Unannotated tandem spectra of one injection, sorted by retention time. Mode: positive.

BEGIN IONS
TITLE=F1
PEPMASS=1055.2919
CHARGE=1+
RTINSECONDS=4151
147.065 24
149.044 79
207.032 20
221.084 100
222.084 23
223.080 15
225.042 50
239.094 30
266.998 22
281.050 87
282.051 25
283.048 19
285.009 33
299.061 60
300.062 15
309.278 15
341.016 60
342.017 22
343.014 19
355.069 89
356.070 40
357.067 35
359.027 41
360.027 16
361.027 14
400.984 15
415.035 25
416.035 16
END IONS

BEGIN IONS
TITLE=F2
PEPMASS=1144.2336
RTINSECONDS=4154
552.654 36
592.684 100
1126.227 6
END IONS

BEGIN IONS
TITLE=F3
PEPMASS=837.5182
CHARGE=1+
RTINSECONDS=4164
339.994 13
445.505 54
463.502 100
781.804 3
819.920 7
820.598 16
END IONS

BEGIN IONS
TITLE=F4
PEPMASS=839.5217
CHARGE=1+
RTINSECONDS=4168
340.008 20
341.019 6
342.036 12
445.479 50
446.506 33
447.477 53
463.452 100
464.543 60
465.515 94
654.669 11
762.659 7
792.631 15
820.164 4
821.748 34
822.605 41
END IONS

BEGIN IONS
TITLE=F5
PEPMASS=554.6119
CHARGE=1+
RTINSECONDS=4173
296.331 26
297.334 34
298.337 5
300.325 3
301.329 4
535.600 21
536.603 6
554.613 100
END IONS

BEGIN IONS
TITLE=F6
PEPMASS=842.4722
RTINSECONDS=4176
184.060 3
259.238 4
313.316 4
392.371 8
495.455 4
504.537 4
515.479 11
521.494 28
523.567 5
543.516 18
547.634 3
549.525 34
569.528 21
571.541 17
573.542 3
575.547 7
577.564 67
597.529 27
657.604 19
807.816 8
823.912 13
824.989 23
825.785 100
END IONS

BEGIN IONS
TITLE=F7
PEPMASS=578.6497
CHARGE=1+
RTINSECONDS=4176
294.315 68
296.331 18
322.347 23
324.362 66
560.612 100
END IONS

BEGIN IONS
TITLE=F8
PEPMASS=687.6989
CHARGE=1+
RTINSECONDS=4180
295.246 4
323.312 5
337.393 6
351.347 7
365.374 6
379.391 6
393.377 9
407.388 8
421.387 8
435.430 10
449.457 8
463.484 10
477.471 10
491.478 9
505.531 9
519.524 11
533.553 9
547.565 9
561.574 10
575.600 7
585.670 5
589.623 7
603.651 9
617.673 7
629.730 5
631.738 6
651.748 11
669.736 100
END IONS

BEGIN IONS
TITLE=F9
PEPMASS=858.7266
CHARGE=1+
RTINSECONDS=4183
184.050 100
717.713 5
839.950 4
840.911 11
841.882 6
END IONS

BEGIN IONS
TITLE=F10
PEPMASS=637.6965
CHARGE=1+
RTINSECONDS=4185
95.085 1
111.116 1
123.117 1
241.193 1
259.205 36
296.332 2
300.325 5
301.328 4
324.361 6
325.365 3
328.354 1
352.393 4
353.393 6
357.391 2
393.086 2
525.172 1
567.619 3
581.240 1
590.659 5
591.625 22
618.686 2
619.699 7
620.669 3
637.700 100
END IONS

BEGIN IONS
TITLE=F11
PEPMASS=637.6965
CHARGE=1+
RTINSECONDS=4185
259.185 37
260.288 4
272.325 4
301.368 8
338.323 4
356.437 5
544.537 9
562.668 6
567.791 4
573.674 5
581.354 19
582.419 4
590.746 14
591.688 100
602.737 11
619.608 55
620.702 100
629.224 6
END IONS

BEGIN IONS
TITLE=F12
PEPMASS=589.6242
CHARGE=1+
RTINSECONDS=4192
123.100 5
137.097 6
151.147 14
165.147 7
193.140 12
235.248 4
253.235 4
281.225 5
295.290 6
309.274 6
323.260 7
337.337 9
351.400 10
365.366 9
379.339 11
393.394 12
407.407 9
421.440 15
435.426 13
445.527 4
449.489 10
463.510 14
477.523 11
505.546 12
519.585 10
533.601 7
571.593 100
572.516 6
END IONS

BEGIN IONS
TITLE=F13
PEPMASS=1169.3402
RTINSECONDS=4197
275.254 12
464.536 12
498.285 15
503.527 14
524.670 12
534.387 16
554.851 12
585.500 16
634.772 12
768.686 15
788.668 14
940.935 13
963.101 16
963.937 14
1026.878 12
1036.816 23
1043.838 12
1048.208 22
1051.626 12
1067.047 14
1107.299 19
1109.092 49
1110.174 12
1126.143 12
1127.567 15
1133.315 15
1151.151 100
1152.171 54
END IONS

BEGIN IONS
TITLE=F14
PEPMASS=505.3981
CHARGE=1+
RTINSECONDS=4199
151.109 9
199.123 4
211.254 6
223.133 4
239.251 6
253.204 7
267.313 6
281.135 11
295.358 4
361.417 6
403.381 6
435.534 3
445.454 3
469.552 6
477.817 4
487.542 100
488.558 10
499.382 4
END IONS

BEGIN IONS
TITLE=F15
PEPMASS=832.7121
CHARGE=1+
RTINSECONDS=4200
183.994 100
561.469 7
706.635 4
814.853 8
815.798 8
END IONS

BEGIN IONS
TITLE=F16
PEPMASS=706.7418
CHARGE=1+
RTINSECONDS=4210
622.724 3
632.728 3
653.695 12
671.692 100
688.739 19
689.710 30
706.738 48
END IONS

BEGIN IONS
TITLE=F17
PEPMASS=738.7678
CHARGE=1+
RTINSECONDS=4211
169.151 11
197.157 7
211.253 8
378.197 15
439.332 11
465.525 9
467.470 7
493.500 7
521.566 9
607.676 9
613.688 8
631.798 18
633.773 8
650.801 17
653.753 7
654.832 7
655.865 14
667.719 7
673.826 33
675.793 13
680.769 11
682.789 8
685.872 21
687.944 10
702.736 11
703.775 47
720.694 100
721.781 32
END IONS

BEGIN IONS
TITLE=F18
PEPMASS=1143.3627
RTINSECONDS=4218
249.924 3
265.167 4
281.010 41
282.133 9
295.080 60
296.109 22
299.146 6
369.117 100
370.184 40
443.152 4
517.064 3
1125.176 14
1126.349 5
END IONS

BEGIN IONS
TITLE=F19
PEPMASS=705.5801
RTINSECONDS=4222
109.101 1
123.117 1
184.073 1
705.581 100
END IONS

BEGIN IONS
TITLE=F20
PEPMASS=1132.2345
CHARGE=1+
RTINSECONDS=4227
552.726 98
553.573 17
580.720 100
581.522 20
END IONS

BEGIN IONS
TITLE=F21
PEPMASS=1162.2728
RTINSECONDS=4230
581.079 84
581.759 100
582.511 67
END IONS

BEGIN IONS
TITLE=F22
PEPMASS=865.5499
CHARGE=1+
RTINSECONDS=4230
340.002 12
473.525 55
491.519 100
847.052 3
847.922 7
848.579 9
END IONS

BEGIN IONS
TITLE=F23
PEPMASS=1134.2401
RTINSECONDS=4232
552.921 94
553.697 80
554.556 24
580.968 100
581.699 91
582.535 28
END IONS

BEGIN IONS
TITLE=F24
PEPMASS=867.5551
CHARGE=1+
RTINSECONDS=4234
340.043 13
340.987 7
341.965 13
375.318 4
377.427 3
473.475 49
475.572 64
490.936 5
491.568 74
492.585 52
493.550 100
599.616 4
629.698 4
682.831 6
742.072 3
807.691 6
808.835 4
810.093 9
821.945 3
839.997 5
849.018 17
849.963 60
850.644 28
END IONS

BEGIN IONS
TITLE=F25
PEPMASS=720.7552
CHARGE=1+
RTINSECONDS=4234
95.085 5
97.100 5
109.101 4
123.117 5
184.073 100
464.482 10
702.749 4
END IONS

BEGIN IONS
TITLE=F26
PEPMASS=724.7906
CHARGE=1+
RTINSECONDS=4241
364.275 8
669.632 4
688.846 9
689.743 21
706.764 100
707.680 9
END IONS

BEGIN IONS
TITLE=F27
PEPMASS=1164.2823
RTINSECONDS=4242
580.776 16
581.737 63
582.677 100
583.627 65
584.618 16
END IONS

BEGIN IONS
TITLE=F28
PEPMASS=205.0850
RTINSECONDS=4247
205.086 26
205.122 83
205.154 33
205.195 100
END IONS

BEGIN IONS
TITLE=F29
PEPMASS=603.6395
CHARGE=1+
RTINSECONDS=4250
141.156 5
151.168 7
165.201 15
179.189 7
207.236 6
211.210 4
247.235 5
263.320 5
265.303 22
267.279 5
293.358 7
295.295 9
309.344 8
321.376 10
322.367 7
339.401 11
379.438 12
407.473 9
421.464 11
463.533 10
505.578 9
519.704 15
529.562 9
533.673 8
547.672 15
584.713 5
585.713 100
586.693 24
END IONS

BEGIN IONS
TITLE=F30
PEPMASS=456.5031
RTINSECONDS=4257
300.325 27
301.329 100
302.332 90
311.348 4
312.351 3
340.385 5
410.461 3
456.504 4
END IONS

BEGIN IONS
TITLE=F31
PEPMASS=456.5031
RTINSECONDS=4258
300.399 25
301.409 100
302.370 91
END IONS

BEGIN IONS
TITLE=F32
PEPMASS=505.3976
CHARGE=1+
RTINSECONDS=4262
109.121 8
111.121 5
125.091 8
137.099 11
139.163 5
151.070 10
165.190 10
193.182 11
253.227 5
267.250 6
295.324 6
309.383 4
319.302 8
337.395 9
347.254 4
361.221 4
365.446 9
379.303 14
403.457 3
407.391 11
421.451 9
447.361 10
449.479 7
469.504 5
487.493 100
488.591 6
END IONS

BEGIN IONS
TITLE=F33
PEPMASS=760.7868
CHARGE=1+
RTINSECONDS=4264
184.024 48
619.703 3
704.737 10
724.892 4
725.765 12
742.759 41
743.766 100
END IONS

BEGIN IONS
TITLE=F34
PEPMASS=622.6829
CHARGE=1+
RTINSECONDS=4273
267.298 7
282.315 12
298.260 12
300.345 62
323.337 6
328.295 5
338.412 24
354.384 13
355.402 3
356.424 100
366.432 3
384.438 5
426.485 11
534.633 4
577.725 4
590.634 4
592.606 3
604.717 26
605.691 49
END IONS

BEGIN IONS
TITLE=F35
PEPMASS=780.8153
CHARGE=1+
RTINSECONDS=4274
184.088 9
389.358 19
390.346 13
391.441 11
392.393 68
420.380 16
509.535 34
523.679 10
535.489 10
639.748 32
655.750 12
673.746 18
689.930 13
692.880 26
697.940 16
709.776 17
715.952 38
716.982 12
717.916 19
722.917 11
724.875 10
727.786 41
729.750 21
731.891 13
745.823 93
762.162 22
762.882 100
763.855 68
END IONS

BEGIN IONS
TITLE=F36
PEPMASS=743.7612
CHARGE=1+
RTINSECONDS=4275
225.242 5
239.260 5
281.263 8
295.258 6
309.275 6
323.266 8
337.300 6
351.424 7
365.386 8
379.415 6
393.368 7
407.408 8
421.453 6
435.397 7
449.472 6
463.531 5
477.501 6
491.449 6
505.469 5
519.661 6
575.740 6
589.588 5
673.724 6
685.746 7
687.677 7
697.834 6
707.823 10
725.815 100
END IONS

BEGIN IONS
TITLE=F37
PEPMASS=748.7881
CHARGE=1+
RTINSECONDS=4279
674.882 4
695.843 11
713.831 100
730.860 12
731.859 28
END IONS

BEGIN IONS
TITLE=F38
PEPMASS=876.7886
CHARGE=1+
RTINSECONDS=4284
547.578 3
548.581 6
549.573 6
575.723 26
576.660 86
577.589 100
578.574 27
579.585 27
601.678 8
602.688 31
603.661 50
604.653 42
605.597 54
841.911 8
858.952 6
859.908 75
END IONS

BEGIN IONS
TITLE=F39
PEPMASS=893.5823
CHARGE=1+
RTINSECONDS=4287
340.060 11
501.572 68
519.538 100
580.738 5
819.856 3
838.017 4
875.112 11
875.968 24
876.784 7
END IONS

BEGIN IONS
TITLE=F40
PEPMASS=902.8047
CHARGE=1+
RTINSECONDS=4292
601.699 28
602.669 87
603.609 100
604.595 40
605.589 39
867.891 12
884.964 14
885.917 91
END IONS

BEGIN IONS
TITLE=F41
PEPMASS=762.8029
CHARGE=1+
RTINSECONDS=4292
184.073 100
185.077 9
186.077 4
END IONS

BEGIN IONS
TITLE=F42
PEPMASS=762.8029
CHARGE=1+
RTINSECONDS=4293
183.991 13
255.225 3
269.241 4
283.264 4
297.244 5
325.330 6
339.248 4
353.422 3
367.392 5
381.429 4
395.434 4
409.439 4
423.512 4
437.427 4
451.456 4
465.481 3
493.534 4
507.558 3
549.569 3
563.668 3
577.553 9
709.861 5
716.944 3
727.818 41
744.282 10
745.090 45
745.822 100
END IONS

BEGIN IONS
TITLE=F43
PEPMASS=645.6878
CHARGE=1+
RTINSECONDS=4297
151.141 7
165.169 11
179.154 4
193.152 5
207.231 6
253.300 4
267.299 5
281.277 6
309.305 8
323.288 6
337.392 8
351.362 12
365.385 10
379.419 11
393.398 13
421.448 12
435.460 15
449.492 10
477.496 12
491.530 11
519.628 11
533.654 11
547.685 14
561.629 12
575.656 12
589.676 13
627.741 100
628.638 5
END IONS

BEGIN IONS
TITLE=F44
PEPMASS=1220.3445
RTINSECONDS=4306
608.878 17
609.923 73
610.845 100
611.743 64
612.696 17
END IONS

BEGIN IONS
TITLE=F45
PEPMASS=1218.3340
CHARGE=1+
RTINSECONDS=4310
608.669 41
609.672 100
610.675 72
611.679 16
END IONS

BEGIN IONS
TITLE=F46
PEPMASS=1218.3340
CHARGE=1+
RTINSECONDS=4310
609.052 75
609.779 100
610.576 59
611.601 3
END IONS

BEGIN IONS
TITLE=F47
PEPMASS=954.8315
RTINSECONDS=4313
495.446 6
511.486 3
603.606 8
604.631 20
605.619 17
607.616 15
653.659 9
654.627 29
655.626 28
683.651 3
767.739 5
919.895 6
937.121 26
937.926 100
END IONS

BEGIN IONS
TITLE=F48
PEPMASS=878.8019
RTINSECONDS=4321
550.566 5
551.534 4
577.844 36
578.656 88
579.523 100
603.620 9
604.627 34
605.587 42
606.548 5
607.557 6
633.621 4
861.784 31
END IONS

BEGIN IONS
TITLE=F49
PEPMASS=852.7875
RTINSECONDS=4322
524.554 5
525.555 4
550.646 5
551.617 22
552.587 51
553.538 54
577.751 22
578.658 82
579.525 100
580.519 3
606.619 7
607.613 10
835.865 14
END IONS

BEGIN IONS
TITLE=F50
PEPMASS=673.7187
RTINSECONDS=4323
151.174 12
165.206 4
179.228 4
193.158 10
207.045 4
235.250 4
267.277 3
323.383 5
351.426 6
365.367 6
379.372 9
407.495 6
435.486 11
449.457 8
491.559 8
505.574 10
529.701 3
533.606 7
547.619 13
561.604 13
571.654 4
575.739 7
589.741 12
599.725 4
603.743 10
617.752 9
655.755 100
656.730 6
END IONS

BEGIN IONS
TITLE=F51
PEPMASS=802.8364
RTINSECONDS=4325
184.111 3
746.881 8
767.870 10
784.943 24
785.894 100
END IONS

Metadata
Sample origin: Homo sapiens
Instrument: LTQ Orbitrap Velos
Method: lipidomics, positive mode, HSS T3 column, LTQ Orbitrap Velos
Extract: MPLEx chloroform phase (lipids)
Material: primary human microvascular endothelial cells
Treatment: icMERS-CoV infection
Time: 12 h
Study: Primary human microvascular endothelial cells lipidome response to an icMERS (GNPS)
